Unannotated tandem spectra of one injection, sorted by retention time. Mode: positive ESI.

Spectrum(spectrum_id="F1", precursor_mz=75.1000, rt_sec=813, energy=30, mz=[75.0999], abundance=[100])

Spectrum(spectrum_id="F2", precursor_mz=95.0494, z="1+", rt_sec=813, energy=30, mz=[67.0545,95.0494], abundance=[11,100])

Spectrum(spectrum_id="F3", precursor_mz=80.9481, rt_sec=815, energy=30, mz=[54.0343,80.9481], abundance=[12,100])

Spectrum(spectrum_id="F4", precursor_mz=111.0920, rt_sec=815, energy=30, mz=[70.0653,111.0920], abundance=[20,100])

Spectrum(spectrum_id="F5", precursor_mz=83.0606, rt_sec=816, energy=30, mz=[56.0498,83.0606], abundance=[2,100])

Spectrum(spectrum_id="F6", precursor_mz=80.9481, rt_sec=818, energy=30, mz=[50.0639,57.8989,80.9479], abundance=[10,10,100])

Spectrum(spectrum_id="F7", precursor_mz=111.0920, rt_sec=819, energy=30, mz=[70.0653,111.0920], abundance=[22,100])

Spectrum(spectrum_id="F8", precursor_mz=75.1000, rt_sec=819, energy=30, mz=[75.0999], abundance=[100])

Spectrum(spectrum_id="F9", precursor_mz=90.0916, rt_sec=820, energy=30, mz=[57.7730], abundance=[100])

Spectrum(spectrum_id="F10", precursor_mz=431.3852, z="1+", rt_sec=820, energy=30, mz=[81.0702,95.0855,121.1002,268.8885,424.7772], abundance=[100,86,92,88,95])

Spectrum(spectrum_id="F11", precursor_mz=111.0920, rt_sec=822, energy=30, mz=[70.0653,111.0920], abundance=[24,100])

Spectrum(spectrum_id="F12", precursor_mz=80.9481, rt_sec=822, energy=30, mz=[80.9480,81.0175,81.0532,81.0699], abundance=[100,17,18,19])

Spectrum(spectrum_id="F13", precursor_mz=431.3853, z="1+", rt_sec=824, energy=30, mz=[52.0653,67.0546,95.0859,106.9063,137.9378], abundance=[73,100,88,78,72])

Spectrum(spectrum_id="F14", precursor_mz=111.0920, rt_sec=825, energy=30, mz=[70.0653,111.0920], abundance=[20,100])

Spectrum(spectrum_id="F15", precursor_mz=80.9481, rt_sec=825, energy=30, mz=[54.0342,79.0541,80.9481], abundance=[17,14,100])

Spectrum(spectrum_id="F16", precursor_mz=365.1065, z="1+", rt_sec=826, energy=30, mz=[59.4869,70.1398,83.6284,95.5313,193.8038,197.5739,275.3209,365.1064], abundance=[2,2,2,2,2,10,3,100])

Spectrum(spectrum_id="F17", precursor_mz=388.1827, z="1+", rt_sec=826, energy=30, mz=[50.6041,58.9134,62.9117,64.1458,69.7323,95.2718,110.3757,175.3320,208.3370,230.6896], abundance=[81,82,90,81,87,85,96,89,100,90])

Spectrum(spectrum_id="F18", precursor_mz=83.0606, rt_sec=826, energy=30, mz=[56.0500,83.0606], abundance=[1,100])

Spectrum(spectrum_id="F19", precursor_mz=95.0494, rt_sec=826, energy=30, mz=[62.4272,95.0495], abundance=[5,100])

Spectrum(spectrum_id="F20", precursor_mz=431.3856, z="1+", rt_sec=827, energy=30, mz=[78.0135,78.9474,81.0699,95.0860,152.8067,159.0811,236.2660], abundance=[81,65,100,91,71,77,73])

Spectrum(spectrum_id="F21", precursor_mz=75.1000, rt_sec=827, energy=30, mz=[59.9674,75.0999], abundance=[1,100])

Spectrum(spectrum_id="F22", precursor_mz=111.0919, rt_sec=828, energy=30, mz=[70.0654,111.0919], abundance=[22,100])

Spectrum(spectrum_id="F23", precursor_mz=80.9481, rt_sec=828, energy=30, mz=[80.9481,81.0173,81.0534,81.0700], abundance=[100,32,27,31])

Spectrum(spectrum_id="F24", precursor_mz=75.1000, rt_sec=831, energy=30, mz=[75.0999], abundance=[100])

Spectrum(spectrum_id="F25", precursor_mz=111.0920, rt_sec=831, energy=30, mz=[70.0653,111.0920], abundance=[22,100])

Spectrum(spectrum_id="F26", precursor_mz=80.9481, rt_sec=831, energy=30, mz=[54.0343,65.9939,80.9482], abundance=[21,21,100])

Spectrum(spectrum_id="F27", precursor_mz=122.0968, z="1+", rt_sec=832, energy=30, mz=[79.0543,122.0968], abundance=[2,100])

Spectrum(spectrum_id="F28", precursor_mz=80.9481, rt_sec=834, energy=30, mz=[54.0338,57.9300,80.9483], abundance=[14,15,100])

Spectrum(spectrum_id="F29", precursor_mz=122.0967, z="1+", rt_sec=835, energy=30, mz=[79.0545,122.0968], abundance=[1,100])

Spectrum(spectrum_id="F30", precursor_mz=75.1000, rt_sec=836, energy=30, mz=[52.5625,75.0999], abundance=[1,100])

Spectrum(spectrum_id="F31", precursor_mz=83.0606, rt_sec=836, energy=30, mz=[56.0499,83.0606], abundance=[2,100])

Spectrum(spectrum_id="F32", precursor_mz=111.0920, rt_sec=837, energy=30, mz=[70.0653,111.0920], abundance=[21,100])

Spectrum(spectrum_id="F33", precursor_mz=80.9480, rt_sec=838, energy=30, mz=[80.9483,81.0173,81.0335,81.0528,81.0701], abundance=[100,16,17,23,23])

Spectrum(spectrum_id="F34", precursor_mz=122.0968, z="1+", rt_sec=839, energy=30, mz=[79.0546,122.0967], abundance=[1,100])

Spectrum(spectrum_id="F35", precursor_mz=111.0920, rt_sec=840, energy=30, mz=[70.0654,111.0920], abundance=[20,100])

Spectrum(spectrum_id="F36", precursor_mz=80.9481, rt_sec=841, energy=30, mz=[79.0547,80.9479], abundance=[24,100])

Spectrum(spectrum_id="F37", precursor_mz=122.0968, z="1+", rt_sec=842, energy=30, mz=[79.0544,122.0968], abundance=[1,100])

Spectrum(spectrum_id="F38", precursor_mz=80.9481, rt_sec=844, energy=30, mz=[54.0343,79.0546,80.9481], abundance=[33,19,100])

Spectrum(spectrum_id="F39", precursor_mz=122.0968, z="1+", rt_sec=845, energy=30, mz=[79.0543,122.0967], abundance=[1,100])

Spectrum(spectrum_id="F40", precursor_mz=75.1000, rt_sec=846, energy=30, mz=[57.9820,65.4674,75.0999], abundance=[1,1,100])

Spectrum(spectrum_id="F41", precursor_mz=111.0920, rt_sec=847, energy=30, mz=[70.0653,111.0920], abundance=[23,100])

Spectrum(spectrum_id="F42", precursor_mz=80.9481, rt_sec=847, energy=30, mz=[54.0343,65.0330,65.9940,67.9399,80.9481], abundance=[20,17,19,19,100])

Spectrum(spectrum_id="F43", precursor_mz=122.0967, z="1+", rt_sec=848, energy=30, mz=[79.0545,122.0967], abundance=[1,100])

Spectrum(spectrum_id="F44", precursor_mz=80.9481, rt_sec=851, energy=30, mz=[54.0342,79.0542,80.9481], abundance=[25,20,100])

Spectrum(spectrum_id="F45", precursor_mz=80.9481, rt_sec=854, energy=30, mz=[54.0342,79.0547,80.9480], abundance=[51,26,100])

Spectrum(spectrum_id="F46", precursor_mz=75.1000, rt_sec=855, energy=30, mz=[60.2282,70.6097,72.2718,75.0999], abundance=[1,1,1,100])

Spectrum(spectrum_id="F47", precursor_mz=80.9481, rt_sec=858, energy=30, mz=[54.0341,79.0546,80.9478], abundance=[43,25,100])

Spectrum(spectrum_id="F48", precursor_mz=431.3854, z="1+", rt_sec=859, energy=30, mz=[70.9922,81.0702,83.0856,88.8625,95.0860,107.0860,163.1478,228.1964,314.6971,410.9435], abundance=[37,89,52,55,100,61,47,95,43,46])

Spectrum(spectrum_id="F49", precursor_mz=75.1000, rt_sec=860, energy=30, mz=[55.4477,62.4324,69.5720,75.0999], abundance=[1,1,1,100])

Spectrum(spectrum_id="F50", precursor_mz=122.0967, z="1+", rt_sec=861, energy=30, mz=[79.0543,122.0968], abundance=[1,100])

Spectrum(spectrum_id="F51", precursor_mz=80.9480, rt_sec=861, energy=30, mz=[53.0388,54.0341,58.0819,79.0546,80.9479], abundance=[19,30,20,19,100])

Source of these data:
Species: Homo sapiens
Mass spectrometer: Thermo Q Exactive Plus Orbitrap
Method: HILIC, positive mode
Material: jejunum lumen supernatant
Time: time point 17
Sample: factor: Time point 17
Project: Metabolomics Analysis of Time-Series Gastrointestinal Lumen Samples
